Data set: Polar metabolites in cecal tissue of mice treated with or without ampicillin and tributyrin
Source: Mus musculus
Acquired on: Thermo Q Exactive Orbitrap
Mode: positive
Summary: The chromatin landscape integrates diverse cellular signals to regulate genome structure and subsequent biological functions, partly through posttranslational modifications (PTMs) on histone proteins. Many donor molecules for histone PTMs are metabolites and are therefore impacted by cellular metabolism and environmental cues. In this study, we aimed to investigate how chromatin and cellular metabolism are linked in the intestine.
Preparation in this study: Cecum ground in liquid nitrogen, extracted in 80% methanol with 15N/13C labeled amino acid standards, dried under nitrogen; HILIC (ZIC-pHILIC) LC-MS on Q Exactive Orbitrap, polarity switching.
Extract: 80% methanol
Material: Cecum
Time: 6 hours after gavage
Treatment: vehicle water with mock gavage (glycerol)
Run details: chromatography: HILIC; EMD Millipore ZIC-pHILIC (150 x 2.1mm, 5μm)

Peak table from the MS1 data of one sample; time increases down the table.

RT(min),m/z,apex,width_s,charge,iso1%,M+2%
13.94,198.124,4.0e4,12,-,-,-
13.95,446.187,9.1e4,29,1,20,-
13.95,762.084,6.8e4,27,1,66,22
13.95,825.591,5.0e4,25,2,51,-
13.95,637.071,4.9e4,29,1,59,15
13.95,574.560,4.1e4,10,2,36,-
13.95,645.057,3.9e4,8,1,49,-
13.97,72.044,1.1e5,17,-,-,-
13.97,105.068,1.0e5,13,-,-,-
13.97,157.097,6.8e4,37,-,-,-
13.97,68.049,4.6e4,11,-,-,-
14.01,252.108,2.5e5,21,-,-,-
14.01,103.061,1.9e5,17,-,-,-
14.01,361.183,1.2e5,15,-,-,-
14.01,276.119,9.4e4,10,-,-,-
14.01,274.092,7.0e4,8,-,-,-
14.01,213.094,6.7e4,44,-,-,-
14.01,698.100,5.5e4,23,-,-,-
14.04,101.060,5.7e5,17,-,-,-
14.04,342.166,1.2e5,23,-,-,-
14.04,206.152,1.1e5,17,-,-,-
14.04,98.060,9.2e4,6,-,-,-
14.04,96.044,7.7e4,96,-,-,-
14.04,751.095,5.8e5,25,-,-,-
14.04,768.122,1.2e5,21,1,57,21
14.04,760.610,6.1e4,21,2,48,-
14.04,634.594,5.1e4,21,1,49,18
14.04,768.622,4.3e4,21,1,55,-
14.07,56.050,2.9e5,44,-,-,-
14.07,80.964,1.0e5,17,-,-,-
14.07,126.055,8.8e4,42,-,-,-
14.07,132.066,8.6e4,44,-,-,-
14.08,753.092,1.6e5,25,-,-,-
14.08,814.601,8.8e4,21,1,36,10
14.08,822.115,6.2e4,21,1,77,27
14.08,751.596,5.7e4,19,-,-,-
14.08,815.102,3.8e4,21,2,83,-
14.10,376.051,5.4e5,13,-,-,-
14.10,127.019,4.3e5,15,-,-,-
14.10,80.049,1.3e5,21,-,-,-
14.10,155.107,1.2e5,40,-,-,-
14.10,203.114,1.1e5,11,-,-,-
14.10,378.046,8.1e4,9,-,-,-
14.10,138.066,6.8e4,65,-,-,-
14.11,574.095,2.3e5,13,1,17,-
14.11,752.095,1.8e5,23,-,-,-
14.11,759.608,1.0e5,21,-,-,-
14.11,697.101,9.2e4,23,2,43,-
14.11,518.093,6.8e4,25,1,13,15
14.11,760.109,4.3e4,21,1,68,-
14.13,290.135,4.3e5,15,-,-,-
14.13,131.047,1.7e5,17,-,-,-
14.13,58.065,1.3e5,15,-,-,-
14.13,168.044,1.3e5,15,-,-,-
14.13,126.068,9.1e4,9,-,-,-
14.13,147.134,8.2e4,21,-,-,-
14.14,688.588,1.3e5,23,1,62,17
14.14,813.602,1.2e5,23,-,-,-
14.14,522.121,9.2e4,21,-,-,-
14.14,814.103,5.3e4,23,-,-,-
14.14,752.594,3.6e4,19,-,-,-
14.16,72.984,5.9e5,10,-,-,-
14.16,56.050,2.6e5,15,-,-,-
14.16,85.048,2.4e5,19,-,-,-
14.16,358.164,1.4e5,21,-,-,-
14.16,145.044,8.7e4,19,-,-,-
14.16,166.086,6.1e4,60,-,-,-
14.17,647.135,5.0e4,21,1,20,21
14.17,772.150,4.2e4,21,-,-,-
14.20,689.089,5.1e4,23,1,56,21
14.23,358.688,3.0e5,15,2,49,-
14.23,76.039,2.9e5,6,-,-,-
14.23,145.108,1.4e5,40,-,-,-
14.23,345.078,8.6e4,11,-,-,-
14.23,202.144,3.6e4,15,-,-,-
14.26,187.144,3.1e5,19,-,-,-
14.26,351.176,2.7e5,17,-,-,-
14.26,103.061,2.0e5,23,-,-,-
14.26,189.087,1.2e5,10,-,-,-
14.26,89.115,4.1e4,38,-,-,-
14.27,699.577,6.8e4,15,1,67,-
14.27,824.591,5.6e4,27,-,-,-
14.29,101.034,1.1e5,15,-,-,-
14.29,168.029,7.8e4,17,-,-,-
14.29,242.113,6.8e4,15,-,-,-
14.29,98.071,5.9e4,33,-,-,-
14.29,128.082,3.8e4,8,-,-,-
14.30,789.050,8.2e4,12,1,28,-
14.30,716.369,6.3e4,15,1,36,11
14.30,718.556,4.1e4,8,1,53,-
14.30,781.063,3.6e4,8,2,53,-
14.32,309.129,1.7e5,15,-,-,-
14.32,72.081,1.3e5,52,-,-,-
14.32,161.128,9.9e4,17,-,-,-
14.32,84.081,7.7e4,48,-,-,-
14.32,81.017,5.6e4,33,-,-,-
14.32,157.074,4.6e4,21,-,-,-
14.32,220.118,3.8e4,12,-,-,-
14.32,375.224,3.8e4,12,-,-,-
14.33,523.049,4.0e5,12,1,12,15
14.33,539.022,1.5e5,12,1,14,25
14.33,648.065,9.5e4,10,1,25,21
14.36,329.149,1.3e5,12,-,-,-
14.36,201.054,1.3e5,14,-,-,-
14.36,169.058,1.3e5,14,-,-,-
14.36,398.033,1.1e5,15,-,-,-
14.36,119.058,7.8e4,14,-,-,-
14.36,273.148,7.2e4,23,-,-,-
14.36,185.032,7.0e4,14,-,-,-
14.36,342.106,6.3e4,10,-,-,-
14.36,205.118,5.9e4,19,-,-,-
14.36,273.018,4.8e4,10,-,-,-
14.36,297.084,4.5e4,31,-,-,-
14.36,300.192,4.3e4,16,-,-,-
14.36,106.075,3.9e4,48,-,-,-
14.36,246.080,3.8e4,16,-,-,-
14.36,795.060,9.8e4,10,1,23,33
14.36,811.033,6.4e4,10,1,23,40
14.39,162.076,1.9e5,19,-,-,-
14.39,255.097,1.7e5,40,-,-,-
14.39,164.085,6.5e4,19,-,-,-
14.39,111.092,6.5e4,27,-,-,-
14.39,142.123,4.4e4,21,-,-,-
14.39,175.071,4.2e4,16,-,-,-
14.39,216.159,3.9e4,10,-,-,-
14.39,72.044,3.7e4,41,-,-,-
14.42,342.139,9.4e4,27,-,-,-
14.42,226.180,7.5e4,48,-,-,-
14.42,251.054,5.7e4,16,-,-,-
14.42,198.076,5.4e4,16,-,-,-
14.42,326.132,5.4e4,10,-,-,-
14.42,288.106,4.4e4,10,-,-,-
14.42,145.097,3.9e4,44,-,-,-
14.42,172.072,3.8e4,16,-,-,-
14.42,149.023,3.8e4,23,-,-,-
14.43,534.126,4.1e4,12,1,17,-
14.45,234.077,3.9e5,19,1,9,-
14.45,266.123,3.3e5,19,1,18,-
14.45,409.110,2.9e5,14,1,16,-
14.45,317.063,2.4e5,12,-,-,-
14.45,169.986,1.5e5,12,-,-,-
14.45,117.066,1.4e5,23,-,-,-
14.45,431.092,1.3e5,12,-,-,-
14.45,364.121,1.1e5,14,-,-,-
14.45,185.960,1.1e5,14,-,-,-
14.45,272.172,9.1e4,16,-,-,-
14.45,261.155,7.9e4,16,-,-,-
14.45,170.081,7.2e4,56,-,-,-
14.45,380.095,6.4e4,16,-,-,-
14.45,247.129,5.9e4,21,-,-,-
14.45,265.112,5.7e4,46,-,-,-
14.45,110.060,5.5e4,46,-,-,-
14.45,180.086,5.0e4,44,-,-,-
14.45,125.986,4.4e4,12,-,-,-
14.45,152.071,4.4e4,25,-,-,-
14.45,121.105,4.2e4,27,-,-,-
14.45,279.134,3.8e4,16,-,-,-
14.45,135.084,3.8e4,25,-,-,-
14.45,115.050,3.6e4,16,-,-,-
14.45,173.117,3.6e4,23,-,-,-
14.46,447.067,1.4e5,16,1,14,7
14.46,541.164,3.6e4,12,1,17,-
14.49,155.043,5.1e5,12,-,-,-
14.49,87.055,4.2e5,16,-,-,-
14.49,120.065,3.3e5,31,-,-,-
14.49,228.098,3.2e5,18,1,10,-
14.49,171.017,2.0e5,12,-,-,-
14.49,103.086,1.4e5,41,-,-,-
14.49,116.034,9.9e4,16,-,-,-
14.49,79.043,9.8e4,18,-,-,-
14.49,175.144,6.8e4,14,-,-,-
14.49,276.167,6.7e4,14,-,-,-
14.49,136.590,6.3e4,14,-,-,-
14.49,277.095,6.1e4,16,-,-,-
14.49,261.121,4.8e4,12,-,-,-
14.49,217.155,4.6e4,19,-,-,-
14.49,271.153,4.6e4,14,-,-,-
14.49,147.113,4.5e4,23,-,-,-
14.49,209.069,4.3e4,14,-,-,-
14.49,153.033,4.1e4,14,-,-,-
14.49,232.041,4.0e4,8,-,-,-
14.52,105.074,3.6e5,33,-,-,-
14.52,144.048,2.7e5,146,-,-,-
14.52,175.108,1.2e5,25,-,-,-
14.52,233.113,1.0e5,17,-,-,-
14.52,64.016,8.8e4,16,-,-,-
14.52,100.039,8.0e4,56,-,-,-
14.52,168.077,6.7e4,42,-,-,-
14.52,252.049,6.4e4,16,-,-,-
14.52,244.166,5.2e4,19,-,-,-
14.52,177.025,4.3e4,10,-,-,-
14.52,178.122,4.0e4,15,-,-,-
14.55,246.156,1.6e5,16,-,-,-
14.55,204.134,9.7e4,14,-,-,-
14.55,60.056,8.5e4,56,-,-,-
14.55,187.133,7.9e4,29,-,-,-
14.55,255.145,7.5e4,12,-,-,-
14.55,162.112,6.0e4,42,-,-,-
14.55,315.158,5.6e4,23,-,-,-
14.55,103.131,4.4e4,31,-,-,-
14.55,88.050,4.1e4,27,-,-,-
14.56,576.193,4.4e4,12,1,18,-
14.56,624.167,3.9e4,10,1,19,-
14.58,114.091,3.8e5,75,-,-,-
14.58,365.105,2.3e5,16,1,22,-
14.58,381.079,1.8e5,14,-,-,-
14.58,148.060,1.6e5,17,-,-,-
14.58,116.082,1.1e5,41,-,-,-
14.58,89.079,1.1e5,64,-,-,-
14.58,191.111,7.9e4,46,-,-,-
14.58,150.076,7.9e4,15,-,-,-
14.58,195.088,6.7e4,48,-,-,-
14.58,97.076,5.9e4,52,-,-,-
14.58,260.027,5.5e4,12,-,-,-
14.58,212.164,4.2e4,21,-,-,-
14.58,196.037,4.1e4,10,-,-,-
14.58,276.001,3.9e4,8,-,-,-
14.58,128.107,3.9e4,44,-,-,-
14.58,186.112,3.6e4,10,-,-,-
14.62,238.045,5.1e5,15,1,7,-
14.62,254.019,3.7e5,13,-,-,-
14.62,227.114,2.8e5,14,-,-,-
14.62,330.095,1.6e5,12,-,-,-
14.62,200.068,1.3e5,12,-,-,-
14.62,58.065,1.1e5,25,-,-,-
14.62,253.122,1.1e5,94,-,-,-
14.62,240.142,9.2e4,62,-,-,-
14.62,255.134,7.5e4,12,-,-,-
14.62,256.165,6.9e4,44,-,-,-
14.62,97.027,5.7e4,21,-,-,-
14.62,301.151,5.1e4,15,-,-,-
14.62,256.094,4.7e4,13,-,-,-
14.62,244.118,4.2e4,25,-,-,-
14.62,230.096,4.2e4,23,-,-,-
14.62,105.067,4.1e4,31,-,-,-
14.62,428.036,3.5e4,15,-,-,-
14.62,686.098,2.5e5,13,1,26,-
14.62,702.072,9.7e4,15,1,28,-
14.62,457.169,7.3e4,13,1,23,10
14.62,688.114,6.8e4,12,-,-,-
14.62,564.051,4.7e4,15,1,23,-
14.65,246.145,3.2e5,17,-,-,-
14.65,427.151,1.8e5,15,-,-,-
14.65,431.119,1.6e5,13,-,-,-
14.65,198.089,9.8e4,21,-,-,-
14.65,241.063,9.5e4,15,-,-,-
14.65,144.618,8.1e4,15,-,-,-
14.65,178.071,7.1e4,15,-,-,-
14.65,345.560,7.0e4,11,-,-,-
14.65,213.094,6.3e4,48,-,-,-
14.65,360.141,5.9e4,8,-,-,-
14.65,173.021,5.8e4,19,-,-,-
14.65,420.163,5.5e4,13,-,-,-
14.65,235.634,4.3e4,15,-,-,-
14.65,141.091,4.3e4,48,-,-,-
14.65,166.046,4.1e4,46,-,-,-
14.65,131.162,3.9e4,27,-,-,-
14.65,115.063,3.8e4,44,-,-,-
14.65,128.082,3.7e4,21,-,-,-
14.65,439.105,1.0e5,12,1,17,-
14.65,453.101,8.2e4,13,1,12,-
14.68,198.052,5.3e5,15,1,9,-
14.68,116.070,4.2e5,71,-,-,-
14.68,70.065,3.6e5,10,-,-,-
14.68,83.060,3.5e5,278,-,-,-
14.68,88.039,2.8e5,29,-,-,-
14.68,320.037,1.5e5,15,-,-,-
14.68,164.092,1.1e5,21,-,-,-
14.68,215.094,4.8e4,39,-,-,-
14.68,323.145,4.1e4,10,-,-,-
14.68,98.984,4.0e4,8,-,-,-
14.68,542.068,5.4e5,13,1,19,4
14.68,690.112,2.7e5,15,1,24,-
14.68,524.058,1.4e5,13,1,21,-
14.68,768.090,1.0e5,13,1,30,-
14.68,444.083,9.9e4,13,2,29,-
14.68,689.116,8.0e4,15,-,-,-
14.68,668.109,6.0e4,11,2,64,-
14.68,692.129,4.9e4,13,-,-,-
14.68,646.175,4.6e4,11,1,22,-
14.68,606.289,4.5e4,19,2,40,-
14.68,607.091,3.7e4,19,1,21,-
14.71,110.057,4.3e5,17,-,-,-
14.71,60.045,4.1e5,25,-,-,-
14.71,242.059,3.2e5,15,1,7,-
14.71,372.232,6.0e4,13,-,-,-
14.71,126.066,3.9e4,39,-,-,-
14.71,137.059,3.8e4,9,-,-,-
14.71,158.104,3.7e4,21,-,-,-
14.71,127.074,3.6e4,15,-,-,-
14.72,778.182,1.1e5,13,1,25,8
14.72,510.086,8.8e4,9,2,44,-
14.74,56.050,1.3e5,25,-,-,-
14.74,333.564,1.1e5,13,-,-,-
14.74,137.065,6.9e4,29,-,-,-
14.74,260.053,5.9e4,15,-,-,-
14.74,63.048,5.2e4,15,-,-,-
14.74,154.086,3.9e4,46,-,-,-
14.75,563.126,4.0e5,15,1,20,5
14.75,605.287,1.8e5,19,2,68,-
14.75,585.109,1.6e5,17,-,-,-
14.75,452.044,1.5e5,17,1,15,-
14.75,571.112,1.3e5,13,1,18,-
14.75,637.135,7.8e4,17,1,26,-
14.75,800.164,4.0e4,15,1,27,-
14.75,600.185,3.7e4,17,-,-,-
14.77,106.086,2.6e5,36,-,-,-
14.77,371.229,2.3e5,17,-,-,-
14.77,374.066,1.4e5,17,-,-,-
14.77,107.053,1.3e5,19,-,-,-
14.77,295.114,1.0e5,21,-,-,-
14.77,351.198,1.0e5,13,-,-,-
14.77,277.199,8.8e4,62,-,-,-
14.77,218.150,7.3e4,19,-,-,-
14.77,391.159,6.8e4,15,-,-,-
14.77,141.066,6.1e4,21,-,-,-
14.77,76.076,5.3e4,54,-,-,-
14.77,131.081,5.0e4,44,-,-,-
14.77,98.984,4.7e4,10,-,-,-
14.77,105.066,4.2e4,37,-,-,-
14.77,168.123,3.8e4,17,-,-,-
14.78,768.122,3.0e5,15,1,24,8
14.78,473.120,2.4e5,13,1,15,3
14.78,541.147,1.5e5,17,1,18,-
14.78,451.048,3.7e4,17,-,-,-
14.81,116.070,5.1e5,17,1,8,-
14.81,115.086,3.0e5,19,-,-,-
14.81,240.087,2.9e5,13,1,17,-
14.81,130.097,2.7e5,17,-,-,-
14.81,114.055,1.7e5,21,-,-,-
14.81,158.092,1.4e5,19,-,-,-
14.81,426.047,1.2e5,21,-,-,-
14.81,97.028,1.2e5,13,-,-,-
14.81,155.107,1.0e5,54,-,-,-
14.81,194.057,1.0e5,15,-,-,-
14.81,387.190,9.3e4,19,-,-,-
14.81,160.073,9.2e4,17,-,-,-
14.81,126.055,7.1e4,50,-,-,-
14.81,360.150,6.6e4,19,-,-,-
14.81,287.037,4.3e4,12,-,-,-
14.81,85.076,3.7e4,11,-,-,-
14.81,717.115,1.9e5,15,1,27,-
14.81,733.089,6.2e4,15,1,29,-
14.81,523.166,4.7e4,13,1,16,-
14.81,755.100,4.4e4,15,1,29,-
14.84,214.059,4.9e5,23,1,7,-
14.84,133.097,2.8e5,17,-,-,-
14.84,370.052,2.0e5,21,-,-,-
14.84,251.070,9.7e4,13,-,-,-
14.84,200.103,7.8e4,13,-,-,-
14.84,113.034,7.3e4,54,-,-,-
14.84,343.123,6.9e4,25,-,-,-
14.84,386.026,6.0e4,21,-,-,-
14.84,164.074,5.3e4,12,-,-,-
14.84,147.092,4.5e4,33,-,-,-
14.84,270.064,3.9e4,10,-,-,-
14.84,186.149,3.9e4,39,-,-,-
14.84,443.135,5.7e4,21,1,20,-
14.87,198.085,5.3e5,13,-,-,-
14.87,146.081,8.0e4,54,-,-,-
14.87,83.085,7.7e4,52,-,-,-
14.87,152.071,6.1e4,6,-,-,-
14.87,325.113,5.8e4,8,-,-,-
14.87,121.105,4.5e4,12,-,-,-
14.87,216.159,4.2e4,12,-,-,-
14.87,117.054,4.0e4,8,-,-,-
14.88,527.159,6.7e4,19,1,20,-
14.90,88.112,5.7e5,158,-,-,-
14.90,188.128,1.3e5,307,-,-,-
14.90,298.097,7.5e4,17,-,-,-
14.90,233.113,6.0e4,10,-,-,-
14.90,311.160,6.0e4,13,-,-,-
14.90,250.093,5.2e4,10,-,-,-
14.90,157.170,3.7e4,19,-,-,-
14.91,655.154,1.2e5,12,1,25,7
14.91,523.147,4.9e4,14,1,16,-
14.93,204.087,1.4e5,14,-,-,-
14.93,205.118,9.6e4,14,-,-,-
14.93,144.066,9.3e4,25,-,-,-
14.93,174.113,9.2e4,56,-,-,-
14.93,259.140,9.1e4,10,-,-,-
14.93,156.102,8.5e4,58,-,-,-
14.93,111.092,5.1e4,21,-,-,-
14.93,142.123,4.6e4,15,-,-,-
14.93,267.163,4.5e4,12,-,-,-
14.93,160.133,4.3e4,8,-,-,-
14.94,677.138,8.0e4,10,1,25,6
14.94,655.311,6.4e4,14,2,60,-
14.94,527.246,5.4e4,14,1,24,-
14.94,471.104,3.6e4,16,1,20,-
14.97,219.098,5.8e5,12,1,11,-
14.97,102.128,4.9e5,23,-,-,-
14.97,205.082,1.0e5,12,-,-,-
14.97,206.048,9.7e4,12,-,-,-
14.97,98.984,8.0e4,8,-,-,-
14.97,309.129,7.6e4,12,-,-,-
14.97,116.107,7.0e4,54,-,-,-
14.97,278.211,6.3e4,48,-,-,-
14.97,233.059,6.1e4,14,-,-,-
14.97,64.016,6.1e4,19,-,-,-
